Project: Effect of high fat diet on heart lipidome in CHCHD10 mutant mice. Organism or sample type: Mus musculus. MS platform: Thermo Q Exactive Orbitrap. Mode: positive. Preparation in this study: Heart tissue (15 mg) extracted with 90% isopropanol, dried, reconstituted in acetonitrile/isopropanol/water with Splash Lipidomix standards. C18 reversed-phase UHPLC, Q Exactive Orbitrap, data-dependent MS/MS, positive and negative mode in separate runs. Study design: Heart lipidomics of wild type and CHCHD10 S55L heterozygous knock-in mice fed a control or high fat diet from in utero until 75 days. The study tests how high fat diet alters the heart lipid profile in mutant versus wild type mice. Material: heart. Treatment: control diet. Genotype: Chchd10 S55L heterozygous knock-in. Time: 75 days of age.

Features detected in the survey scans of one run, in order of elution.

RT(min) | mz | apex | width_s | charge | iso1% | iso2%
22.45 | 662.6434 | 4.3e6 | 13 | 1 | 50 | -
22.45 | 1056.8194 | 3.3e6 | 12 | 1 | 67 | -
22.45 | 813.6852 | 8.6e5 | 40 | - | - | -
22.45 | 886.7224 | 7.2e5 | 9 | 1 | 60 | -
22.45 | 674.6071 | 6.4e5 | 9 | 1 | 32 | -
22.45 | 860.7061 | 6.2e5 | 8 | 1 | 52 | -
22.45 | 1004.7892 | 6.0e5 | 6 | 1 | 72 | -
22.45 | 646.6117 | 5.1e5 | 11 | 1 | 29 | -
22.45 | 766.5806 | 4.6e5 | 34 | - | - | -
22.45 | 857.7184 | 4.3e5 | 8 | - | - | -
22.45 | 389.3042 | 3.3e5 | 7 | - | - | -
22.45 | 738.0586 | 2.9e5 | 33 | - | - | -
22.45 | 577.4254 | 2.7e5 | 11 | - | - | -
22.45 | 373.3215 | 2.5e5 | 17 | - | - | -
22.45 | 501.4081 | 2.5e5 | 11 | - | - | -
22.45 | 545.5080 | 2.4e5 | 7 | - | - | -
22.47 | 644.6333 | 2.6e6 | 13 | - | - | -
22.47 | 916.7063 | 6.3e5 | 14 | 1 | 44 | -
22.47 | 634.5847 | 5.4e5 | 6 | - | - | -
22.47 | 621.4869 | 4.8e5 | 13 | 1 | 54 | -
22.47 | 676.9998 | 4.1e5 | 51 | - | - | -
22.47 | 840.6828 | 3.7e5 | 8 | - | - | -
22.47 | 646.6405 | 3.4e5 | 9 | - | - | -
22.47 | 650.6095 | 3.2e5 | 7 | - | - | -
22.47 | 788.8940 | 3.0e5 | 8 | - | - | -
22.47 | 870.7318 | 2.9e5 | 7 | - | - | -
22.47 | 468.3893 | 2.7e5 | 20 | - | - | -
22.47 | 419.3150 | 2.6e5 | 50 | - | - | -
22.49 | 668.6540 | 3.8e6 | 8 | 1 | 45 | 13
22.49 | 613.5704 | 3.7e6 | 8 | - | - | -
22.49 | 835.5983 | 3.2e6 | 8 | 1 | 61 | 26
22.49 | 841.6801 | 2.7e6 | 11 | 1 | 69 | 26
22.49 | 614.5730 | 2.4e6 | 12 | - | - | -
22.49 | 796.6329 | 1.4e6 | 11 | - | - | -
22.49 | 726.6368 | 4.4e5 | 7 | - | - | -
22.49 | 870.6945 | 4.1e5 | 11 | - | - | -
22.49 | 1153.8243 | 3.9e5 | 7 | 1 | 98 | -
22.49 | 789.8962 | 3.0e5 | 6 | - | - | -
22.51 | 723.7321 | 3.7e6 | 8 | 1 | 47 | 15
22.51 | 737.7482 | 3.3e6 | 7 | 1 | 55 | 13
22.51 | 658.6102 | 2.4e6 | 6 | - | - | -
22.51 | 1170.8509 | 1.6e6 | 8 | 1 | 84 | 26
22.51 | 627.5347 | 1.2e6 | 7 | 1 | 37 | -
22.51 | 694.6814 | 1.1e6 | 8 | 1 | 41 | -
22.51 | 856.7175 | 8.2e5 | 9 | - | - | -
22.51 | 840.7265 | 6.2e5 | 8 | 1 | 55 | -
22.51 | 858.7220 | 5.4e5 | 11 | 1 | 61 | -
22.51 | 698.6635 | 4.9e5 | 9 | - | - | -
22.51 | 889.7676 | 4.8e5 | 11 | - | - | -
22.51 | 282.2786 | 3.6e5 | 14 | - | - | -
22.51 | 633.5303 | 2.9e5 | 13 | - | - | -
22.51 | 666.6371 | 2.6e5 | 9 | - | - | -
22.51 | 264.2681 | 2.6e5 | 5 | - | - | -
22.51 | 476.3210 | 2.3e5 | 4 | - | - | -
22.51 | 756.6333 | 2.2e5 | 8 | - | - | -
22.53 | 608.6694 | 5.3e6 | 9 | 1 | 47 | 11
22.53 | 709.7169 | 1.3e6 | 8 | 1 | 49 | -
22.53 | 1058.8209 | 1.2e6 | 13 | 1 | 71 | 21
22.53 | 645.6356 | 1.2e6 | 13 | - | - | -
22.53 | 600.6057 | 7.6e5 | 8 | 1 | 49 | -
22.53 | 661.9511 | 4.6e5 | 65 | - | - | -
22.53 | 1075.8411 | 4.5e5 | 6 | - | - | -
22.53 | 915.7803 | 3.1e5 | 8 | - | - | -
22.53 | 825.4847 | 3.1e5 | 5 | - | - | -
22.53 | 706.6331 | 3.1e5 | 6 | - | - | -
22.54 | 683.5990 | 2.2e6 | 8 | 1 | 35 | -
22.54 | 547.4719 | 2.0e6 | 8 | 1 | 37 | -
22.54 | 656.5813 | 1.7e6 | 20 | - | - | -
22.54 | 680.6648 | 1.4e6 | 8 | 1 | 62 | -
22.54 | 700.6238 | 1.1e6 | 7 | 1 | 58 | -
22.54 | 673.5170 | 6.2e5 | 9 | - | - | -
22.54 | 664.6492 | 5.1e5 | 12 | - | - | -
22.54 | 1016.8032 | 4.3e5 | 11 | - | - | -
22.54 | 823.7138 | 4.2e5 | 7 | - | - | -
22.54 | 714.5861 | 3.7e5 | 25 | - | - | -
22.54 | 853.7278 | 3.3e5 | 14 | - | - | -
22.54 | 636.5562 | 3.2e5 | 6 | - | - | -
22.54 | 695.0103 | 3.1e5 | 58 | - | - | -
22.54 | 728.6525 | 2.8e5 | 8 | - | - | -
22.54 | 1082.8333 | 2.5e5 | 13 | 1 | 84 | -
22.54 | 576.4977 | 2.3e5 | 5 | - | - | -
22.56 | 798.6429 | 3.9e6 | 14 | 1 | 53 | 14
22.56 | 708.6120 | 3.0e6 | 9 | 1 | 59 | 15
22.56 | 682.5976 | 2.6e6 | 9 | - | - | -
22.56 | 734.6296 | 1.1e6 | 10 | 1 | 49 | -
22.56 | 676.6224 | 8.8e5 | 8 | 1 | 47 | -
22.56 | 832.7120 | 8.5e5 | 10 | 1 | 58 | -
22.56 | 720.6869 | 6.0e5 | 8 | 1 | 33 | -
22.56 | 651.5301 | 3.5e5 | 6 | - | - | -
22.56 | 572.5244 | 3.1e5 | 21 | - | - | -
22.56 | 570.4573 | 2.5e5 | 74 | - | - | -
22.58 | 659.5942 | 1.2e6 | 13 | 1 | 51 | -
22.58 | 908.7892 | 5.9e5 | 19 | - | - | -
22.58 | 1006.7810 | 4.4e5 | 8 | - | - | -
22.58 | 882.7174 | 3.5e5 | 9 | - | - | -
22.58 | 895.7379 | 3.4e5 | 13 | - | - | -
22.58 | 960.8178 | 2.4e5 | 12 | - | - | -
22.58 | 871.7313 | 2.4e5 | 13 | - | - | -
22.58 | 1076.8437 | 2.2e5 | 6 | - | - | -
22.60 | 621.6287 | 1.5e6 | 10 | 1 | 28 | -
22.60 | 934.8047 | 9.5e5 | 21 | 1 | 67 | -
22.60 | 603.5130 | 7.4e5 | 5 | - | - | -
22.60 | 1187.7507 | 4.5e5 | 9 | 1 | 70 | -
22.60 | 894.8820 | 2.2e5 | 7 | - | - | -
22.62 | 617.5125 | 1.9e6 | 13 | 1 | 55 | -
22.62 | 1055.2953 | 1.3e6 | 8 | 1 | 77 | 57
22.62 | 1054.2948 | 1.1e6 | 12 | - | - | -
22.62 | 1169.7387 | 1.0e6 | 9 | 1 | 53 | -
22.62 | 851.4805 | 1.0e6 | 9 | 1 | 57 | -
22.62 | 783.6909 | 3.5e5 | 9 | - | - | -
22.64 | 694.6334 | 3.4e6 | 9 | 1 | 60 | 13
22.64 | 781.4578 | 2.9e6 | 8 | 1 | 43 | -
22.64 | 337.2732 | 2.4e6 | 27 | 1 | 23 | -
22.64 | 833.4712 | 2.0e6 | 12 | 1 | 53 | -
22.64 | 982.7835 | 3.3e5 | 9 | - | - | -
22.64 | 722.7496 | 3.2e5 | 8 | - | - | -
22.64 | 690.6745 | 3.0e5 | 13 | - | - | -
22.66 | 850.4984 | 1.4e6 | 21 | - | - | -
22.66 | 816.7042 | 1.1e6 | 19 | 1 | 38 | -
22.66 | 370.4040 | 1.0e6 | 9 | 1 | 26 | -
22.66 | 808.7025 | 8.5e5 | 16 | - | - | -
22.66 | 600.4660 | 8.4e5 | 7 | - | - | -
22.66 | 1034.8142 | 8.1e5 | 8 | 1 | 78 | 32
22.66 | 754.6513 | 5.7e5 | 9 | 1 | 61 | -
22.66 | 367.3204 | 3.2e5 | 7 | - | - | -
22.68 | 668.6176 | 4.9e6 | 9 | 1 | 47 | 13
22.68 | 649.5184 | 4.9e6 | 22 | 1 | 46 | -
22.68 | 874.7237 | 2.1e6 | 10 | 1 | 59 | 21
22.68 | 634.5404 | 1.7e6 | 22 | 1 | 46 | -
22.68 | 900.7397 | 7.9e5 | 10 | 1 | 50 | -
22.68 | 782.6841 | 7.1e5 | 13 | - | - | -
22.68 | 784.6399 | 6.6e5 | 8 | 1 | 57 | -
22.68 | 658.6468 | 5.5e5 | 10 | 1 | 48 | -
22.68 | 930.7236 | 4.0e5 | 25 | 1 | 50 | -
22.68 | 369.3360 | 3.7e5 | 8 | - | - | -
22.70 | 642.6025 | 4.7e6 | 9 | 1 | 40 | 10
22.70 | 607.5645 | 4.0e6 | 9 | 1 | 40 | -
22.70 | 620.7061 | 2.7e6 | 8 | 1 | 43 | 9
22.70 | 341.3045 | 1.5e6 | 12 | 1 | 24 | -
22.70 | 633.5810 | 1.1e6 | 8 | 1 | 40 | -
22.70 | 712.6814 | 8.0e5 | 9 | 1 | 57 | -
22.70 | 887.7534 | 5.8e5 | 13 | - | - | -
22.70 | 702.6356 | 3.8e5 | 19 | - | - | -
22.70 | 369.3512 | 3.7e5 | 12 | - | - | -
22.70 | 909.7925 | 3.0e5 | 20 | - | - | -
22.70 | 564.4282 | 2.3e5 | 34 | - | - | -
22.72 | 638.6433 | 2.9e6 | 7 | 1 | 44 | 11
22.72 | 609.5813 | 1.4e6 | 9 | 1 | 52 | -
22.72 | 682.6698 | 1.0e6 | 8 | 1 | 35 | -
22.72 | 676.6585 | 9.9e5 | 10 | 1 | 57 | 18
22.72 | 1010.8128 | 9.0e5 | 7 | 1 | 56 | -
22.72 | 720.6497 | 8.8e5 | 8 | 1 | 54 | -
22.72 | 628.5278 | 8.1e5 | 5 | - | - | -
22.72 | 809.7060 | 5.2e5 | 13 | - | - | -
22.72 | 869.7222 | 4.6e5 | 16 | - | - | -
22.72 | 798.6803 | 3.9e5 | 17 | 1 | 47 | -
22.72 | 392.2871 | 3.5e5 | 26 | - | - | -
22.72 | 1173.8679 | 2.8e5 | 5 | - | - | -
22.72 | 614.4818 | 2.6e5 | 26 | - | - | -
22.72 | 859.4866 | 2.6e5 | 8 | - | - | -
22.72 | 844.7366 | 2.5e5 | 6 | - | - | -
22.74 | 1058.8351 | 3.6e6 | 9 | 1 | 68 | 31
22.74 | 605.5496 | 2.0e6 | 9 | 1 | 49 | -
22.74 | 694.6813 | 1.8e6 | 7 | 1 | 42 | -
22.74 | 708.6971 | 1.3e6 | 8 | 1 | 47 | -
22.74 | 565.5537 | 1.2e6 | 7 | 1 | 49 | -
22.74 | 591.5708 | 1.1e6 | 8 | 1 | 51 | -
22.74 | 587.5040 | 1.1e6 | 9 | 1 | 42 | -
22.74 | 583.5665 | 1.1e6 | 7 | 1 | 37 | -
22.74 | 723.7318 | 9.9e5 | 9 | 1 | 49 | -
22.74 | 855.7429 | 8.0e5 | 13 | 1 | 55 | -
22.74 | 614.6225 | 7.2e5 | 8 | 1 | 61 | -
22.74 | 672.6252 | 6.5e5 | 6 | - | - | -
22.74 | 912.7638 | 6.1e5 | 8 | 1 | 57 | -
22.74 | 1042.8158 | 5.1e5 | 7 | 1 | 48 | -
22.74 | 383.3301 | 4.8e5 | 14 | 1 | 36 | -
22.74 | 1041.8063 | 3.6e5 | 8 | - | - | -
22.74 | 643.5293 | 3.4e5 | 7 | - | - | -
22.74 | 673.5168 | 3.0e5 | 9 | 1 | 51 | -
22.74 | 651.5902 | 2.9e5 | 7 | - | - | -
22.74 | 664.9445 | 2.7e5 | 63 | - | - | -
22.74 | 654.6222 | 2.5e5 | 12 | - | - | -
22.74 | 264.2681 | 2.5e5 | 7 | - | - | -
22.76 | 737.7480 | 2.4e6 | 8 | 1 | 54 | 14
22.76 | 751.7642 | 2.4e6 | 7 | 1 | 55 | -
22.76 | 651.5344 | 1.7e6 | 20 | 1 | 40 | -
22.76 | 608.6324 | 7.7e5 | 7 | 1 | 63 | -
22.76 | 760.6425 | 5.7e5 | 30 | 1 | 69 | -
22.76 | 837.7303 | 5.1e5 | 9 | - | - | -
22.76 | 696.6142 | 4.4e5 | 9 | 1 | 60 | -
22.76 | 881.7578 | 4.4e5 | 15 | 1 | 65 | -
22.76 | 626.6066 | 3.0e5 | 13 | - | - | -
22.76 | 613.5186 | 2.9e5 | 7 | - | - | -
22.76 | 1064.7988 | 2.8e5 | 6 | - | - | -
22.76 | 742.6144 | 2.6e5 | 10 | - | - | -
22.76 | 629.5497 | 2.4e5 | 8 | - | - | -
22.78 | 547.4720 | 1.9e6 | 10 | 1 | 44 | -
22.78 | 1032.8198 | 1.3e6 | 9 | 1 | 60 | -
22.78 | 661.6104 | 4.8e5 | 8 | 1 | 61 | -
22.78 | 722.6279 | 4.5e5 | 10 | 1 | 48 | -
22.78 | 678.6390 | 3.8e5 | 13 | 1 | 44 | -
22.78 | 944.7384 | 3.8e5 | 22 | 1 | 74 | -
22.78 | 884.7325 | 3.5e5 | 7 | - | - | -
22.78 | 822.7166 | 3.3e5 | 15 | - | - | -
22.78 | 468.3892 | 2.4e5 | 9 | - | - | -
22.78 | 1031.8203 | 2.3e5 | 8 | - | - | -
22.78 | 1085.8526 | 2.2e5 | 8 | - | - | -
22.80 | 1128.3150 | 1.0e6 | 8 | 1 | 110 | 105
22.80 | 796.7004 | 7.7e5 | 10 | 1 | 58 | -
22.80 | 635.5948 | 7.1e5 | 12 | 1 | 48 | -
22.80 | 933.7926 | 4.0e5 | 9 | - | - | -
22.80 | 634.7221 | 3.0e5 | 7 | - | - | -
22.80 | 652.6239 | 2.9e5 | 15 | - | - | -
22.82 | 872.7097 | 1.7e6 | 7 | 1 | 69 | -
22.82 | 617.5838 | 4.2e5 | 9 | 1 | 46 | -
22.82 | 698.6463 | 3.3e5 | 7 | - | - | -
22.82 | 819.5300 | 2.7e5 | 7 | - | - | -
22.82 | 1102.3115 | 2.2e5 | 5 | - | - | -
22.82 | 600.5875 | 2.2e5 | 10 | - | - | -
22.84 | 1171.7541 | 8.7e5 | 8 | 1 | 53 | -
22.84 | 704.6905 | 5.9e5 | 10 | - | - | -
22.84 | 786.6555 | 5.7e5 | 20 | - | - | -
22.84 | 917.7997 | 5.1e5 | 15 | - | - | -
22.84 | 599.5684 | 5.0e5 | 10 | - | - | -
22.84 | 619.5284 | 4.5e5 | 14 | - | - | -
22.84 | 1028.7992 | 3.1e5 | 19 | - | - | -
22.84 | 384.4197 | 2.9e5 | 5 | - | - | -
22.84 | 840.7279 | 2.7e5 | 9 | - | - | -
22.84 | 670.5977 | 2.6e5 | 16 | - | - | -
22.84 | 823.7201 | 2.4e5 | 12 | - | - | -
22.86 | 604.5283 | 2.6e6 | 12 | 1 | 10 | -
22.86 | 815.6996 | 1.4e6 | 11 | - | - | -
22.86 | 787.6662 | 1.3e6 | 43 | - | - | -
22.86 | 860.7326 | 9.1e5 | 14 | - | - | -
22.86 | 834.7166 | 8.6e5 | 20 | 1 | 76 | -
22.86 | 836.4912 | 5.1e5 | 14 | - | - | -
22.86 | 708.6486 | 4.8e5 | 12 | 1 | 43 | -
22.86 | 340.2923 | 3.3e5 | 17 | - | - | -
22.86 | 824.7316 | 2.2e5 | 16 | - | - | -
22.87 | 760.5842 | 4.8e6 | 5 | 1 | 49 | 14
22.87 | 812.6167 | 3.1e6 | 6 | 1 | 48 | -
22.87 | 758.5683 | 3.1e6 | 5 | 1 | 49 | -
22.87 | 784.5837 | 2.5e6 | 5 | - | - | -
22.87 | 768.5524 | 2.3e6 | 5 | 1 | 46 | -
22.87 | 792.5533 | 2.0e6 | 5 | 1 | 49 | -
22.87 | 782.5686 | 1.9e6 | 5 | 1 | 50 | -
22.87 | 744.5527 | 1.4e6 | 5 | 1 | 51 | -
22.87 | 836.6129 | 1.3e6 | 5 | 1 | 50 | -
22.87 | 734.5683 | 1.1e6 | 5 | 1 | 43 | -
22.87 | 636.5551 | 8.6e5 | 22 | 1 | 49 | -
22.87 | 806.5695 | 8.0e5 | 6 | 1 | 72 | -
22.87 | 808.5825 | 7.0e5 | 5 | - | - | -
22.87 | 776.5562 | 6.5e5 | 6 | - | - | -
22.87 | 752.5599 | 4.8e5 | 7 | - | - | -
22.87 | 902.8153 | 4.6e5 | 6 | - | - | -
22.87 | 613.5579 | 4.5e5 | 8 | - | - | -
22.87 | 759.6350 | 4.5e5 | 24 | - | - | -
22.87 | 537.5356 | 4.4e5 | 27 | 1 | 45 | -
22.87 | 811.6651 | 4.3e5 | 5 | - | - | -
22.87 | 1121.9958 | 3.9e5 | 127 | - | - | -
22.87 | 748.5246 | 3.8e5 | 5 | - | - | -
22.87 | 703.5738 | 3.4e5 | 5 | - | - | -
22.87 | 605.5828 | 2.6e5 | 13 | - | - | -
22.87 | 732.6127 | 2.6e5 | 13 | - | - | -
22.87 | 747.5698 | 2.4e5 | 6 | - | - | -
22.87 | 774.5423 | 2.3e5 | 15 | - | - | -
22.89 | 828.6492 | 2.4e6 | 8 | 1 | 64 | 23
22.89 | 699.5946 | 4.5e5 | 11 | 1 | 44 | -
22.89 | 726.6957 | 4.3e5 | 8 | 1 | 47 | -
22.89 | 910.7487 | 2.7e5 | 21 | 1 | 90 | -
22.89 | 836.6761 | 2.2e5 | 15 | - | - | -
22.91 | 653.6626 | 2.2e6 | 8 | 1 | 27 | -
22.91 | 696.6855 | 1.2e6 | 12 | 1 | 48 | -
22.91 | 794.6195 | 7.8e5 | 7 | - | - | -
22.91 | 861.7365 | 5.5e5 | 15 | - | - | -
22.91 | 682.6343 | 5.2e5 | 9 | 1 | 55 | -
22.91 | 936.9309 | 2.6e5 | 8 | - | - | -
22.91 | 736.0600 | 2.4e5 | 9 | - | - | -
22.91 | 512.4162 | 2.3e5 | 26 | - | - | -
22.91 | 561.4879 | 2.3e5 | 19 | - | - | -
22.91 | 958.7537 | 2.2e5 | 8 | - | - | -
22.93 | 664.6595 | 3.3e6 | 11 | 1 | 51 | 14
22.93 | 646.6486 | 2.3e6 | 11 | 1 | 47 | 13
22.93 | 684.6128 | 2.3e6 | 13 | 1 | 55 | 13
22.93 | 892.7175 | 1.2e6 | 7 | 1 | 58 | 29
22.93 | 853.5194 | 4.6e5 | 13 | - | - | -
22.93 | 653.5480 | 3.8e5 | 8 | - | - | -
22.93 | 660.9517 | 3.8e5 | 34 | - | - | -
22.93 | 936.8199 | 3.0e5 | 8 | 1 | 68 | -
22.93 | 794.7215 | 2.7e5 | 7 | - | - | -
22.93 | 780.7069 | 2.5e5 | 7 | - | - | -
22.95 | 736.6440 | 4.2e6 | 8 | 1 | 52 | 17
22.95 | 1068.3482 | 4.0e6 | 8 | 1 | 105 | 99
22.95 | 710.6285 | 3.9e6 | 9 | 1 | 50 | 16
22.95 | 782.6437 | 1.1e6 | 7 | 1 | 55 | -
22.95 | 615.5344 | 9.0e5 | 8 | 1 | 38 | -
22.95 | 838.7460 | 4.1e5 | 14 | 1 | 64 | -
22.95 | 1004.8045 | 3.7e5 | 7 | - | - | -
22.95 | 622.6492 | 3.0e5 | 8 | - | - | -
22.95 | 820.7362 | 2.7e5 | 5 | 1 | 57 | -
22.95 | 820.8461 | 2.6e5 | 11 | 1 | 84 | -
22.95 | 1175.8296 | 2.4e5 | 5 | - | - | -
22.95 | 694.6706 | 2.3e5 | 6 | - | - | -
22.95 | 623.6520 | 2.3e5 | 5 | - | - | -
22.95 | 1031.8187 | 2.3e5 | 5 | - | - | -
22.97 | 762.6597 | 2.4e6 | 16 | 1 | 55 | 17
22.97 | 549.4874 | 1.8e6 | 9 | 1 | 40 | -
22.97 | 876.8009 | 7.1e5 | 5 | - | - | -
22.97 | 1005.8073 | 3.9e5 | 8 | 1 | 79 | -
22.97 | 928.7710 | 3.4e5 | 6 | - | - | -
22.97 | 1074.3441 | 3.2e5 | 6 | - | - | -
22.97 | 806.7225 | 3.1e5 | 5 | - | - | -
22.97 | 584.5611 | 2.8e5 | 7 | - | - | -
22.97 | 739.0555 | 2.7e5 | 8 | - | - | -
22.97 | 704.6549 | 2.2e5 | 6 | - | - | -
22.99 | 893.7974 | 1.1e6 | 9 | - | - | -
22.99 | 810.7172 | 7.6e5 | 18 | - | - | -
22.99 | 1042.8193 | 5.3e5 | 5 | - | - | -
22.99 | 1187.7487 | 4.7e5 | 5 | 1 | 88 | -
22.99 | 920.8209 | 4.6e5 | 6 | - | - | -
22.99 | 857.7576 | 4.6e5 | 7 | - | - | -
22.99 | 687.6258 | 4.6e5 | 6 | 1 | 43 | -
22.99 | 826.7120 | 4.4e5 | 9 | 1 | 58 | -
22.99 | 969.8359 | 3.9e5 | 6 | 1 | 68 | -
22.99 | 958.8424 | 3.1e5 | 7 | - | - | -
22.99 | 698.6278 | 2.8e5 | 6 | - | - | -
22.99 | 998.8700 | 2.3e5 | 7 | - | - | -
23.01 | 722.6642 | 9.9e5 | 7 | - | - | -
23.01 | 636.7010 | 8.1e5 | 8 | - | - | -
23.01 | 696.6495 | 7.2e5 | 12 | - | - | -
23.01 | 852.5158 | 6.1e5 | 15 | - | - | -
23.03 | 809.4908 | 3.5e6 | 6 | 1 | 45 | 13
23.03 | 871.7353 | 1.0e6 | 16 | - | - | -
23.05 | 631.4706 | 1.8e6 | 5 | 1 | 54 | -
23.05 | 427.2837 | 1.7e6 | 8 | - | - | -
23.05 | 914.7799 | 1.4e6 | 18 | 1 | 77 | -
23.05 | 768.5514 | 1.4e6 | 6 | - | - | -
23.05 | 521.3618 | 1.4e6 | 8 | 1 | 32 | -
23.05 | 319.1900 | 1.3e6 | 8 | - | - | -
23.05 | 919.8138 | 1.2e6 | 12 | - | - | -
23.05 | 585.5391 | 1.2e6 | 8 | 1 | 35 | -
23.05 | 866.7780 | 1.2e6 | 13 | - | - | -
23.05 | 835.4865 | 1.0e6 | 23 | - | - | -
23.05 | 271.2415 | 9.7e5 | 7 | - | - | -
23.05 | 781.6117 | 8.2e5 | 8 | - | - | -
23.05 | 766.6164 | 3.5e5 | 11 | - | - | -
23.07 | 441.2993 | 5.2e6 | 9 | 1 | 37 | -
23.07 | 523.3777 | 5.2e6 | 9 | 1 | 53 | -
23.07 | 777.6169 | 4.8e6 | 7 | 1 | 47 | 23
23.07 | 763.6013 | 3.8e6 | 9 | 1 | 66 | 31
23.07 | 739.5657 | 3.5e6 | 7 | 1 | 52 | -
23.07 | 373.2368 | 3.1e6 | 8 | 1 | 23 | -
23.07 | 617.4549 | 2.6e6 | 7 | 1 | 28 | -
23.07 | 575.4088 | 2.4e6 | 9 | 1 | 49 | -
23.07 | 387.2525 | 2.4e6 | 9 | 1 | 41 | -
23.07 | 727.5656 | 2.4e6 | 8 | 1 | 50 | -
23.07 | 685.5188 | 2.3e6 | 8 | 1 | 53 | -
23.07 | 1142.3653 | 2.1e6 | 7 | 1 | 108 | -
23.07 | 549.3935 | 2.1e6 | 8 | 1 | 48 | -
23.07 | 477.4448 | 2.0e6 | 7 | 1 | 25 | -
23.07 | 495.3463 | 1.9e6 | 7 | - | - | -
23.07 | 395.3665 | 1.8e6 | 8 | - | - | -
23.07 | 796.7077 | 1.7e6 | 9 | - | - | -
23.07 | 589.4248 | 1.7e6 | 7 | 1 | 31 | -
23.07 | 259.2414 | 1.6e6 | 5 | - | - | -
23.07 | 409.3821 | 1.6e6 | 7 | 1 | 25 | -
23.07 | 453.2992 | 1.4e6 | 7 | - | - | -
23.07 | 813.7592 | 1.4e6 | 8 | - | - | -
23.07 | 657.4867 | 1.3e6 | 7 | - | - | -
23.07 | 465.4451 | 1.3e6 | 6 | - | - | -
23.07 | 823.6580 | 1.2e6 | 8 | 1 | 82 | -
23.07 | 339.3039 | 1.2e6 | 4 | - | - | -
23.07 | 263.1273 | 1.1e6 | 7 | - | - | -
23.07 | 643.4717 | 1.0e6 | 6 | - | - | -
23.07 | 475.4293 | 9.4e5 | 6 | - | - | -
23.07 | 449.3036 | 6.5e5 | 7 | - | - | -
23.07 | 299.2731 | 5.8e5 | 9 | - | - | -
23.07 | 449.4130 | 4.8e5 | 5 | - | - | -
23.07 | 251.1272 | 4.3e5 | 9 | - | - | -
23.07 | 741.7134 | 4.2e5 | 12 | - | - | -
23.07 | 273.2571 | 4.2e5 | 8 | - | - | -
23.07 | 531.4921 | 3.5e5 | 9 | - | - | -
23.07 | 385.2365 | 3.2e5 | 9 | - | - | -
23.09 | 813.5932 | 3.9e6 | 7 | - | - | -
23.09 | 699.5343 | 3.8e6 | 7 | 1 | 52 | 15
23.09 | 327.3041 | 3.1e6 | 7 | 1 | 11 | -
23.09 | 599.5527 | 2.5e6 | 8 | 1 | 63 | -
23.09 | 838.6674 | 2.5e6 | 7 | - | - | -
23.09 | 331.1898 | 2.4e6 | 8 | 1 | 18 | -
23.09 | 888.7648 | 2.3e6 | 21 | 1 | 70 | -
23.09 | 833.5838 | 2.3e6 | 9 | 1 | 78 | -
23.09 | 439.2837 | 2.1e6 | 6 | - | - | -
23.09 | 545.5076 | 2.1e6 | 7 | 1 | 56 | -
23.09 | 563.4092 | 1.9e6 | 8 | 1 | 45 | -
23.09 | 796.5692 | 1.9e6 | 5 | - | - | -
23.09 | 788.6740 | 1.8e6 | 21 | - | - | -
23.09 | 481.3304 | 1.8e6 | 8 | 1 | 29 | -
23.09 | 341.3196 | 1.6e6 | 8 | - | - | -
23.09 | 463.4290 | 1.4e6 | 8 | - | - | -
23.09 | 678.6755 | 1.2e6 | 11 | 1 | 56 | -
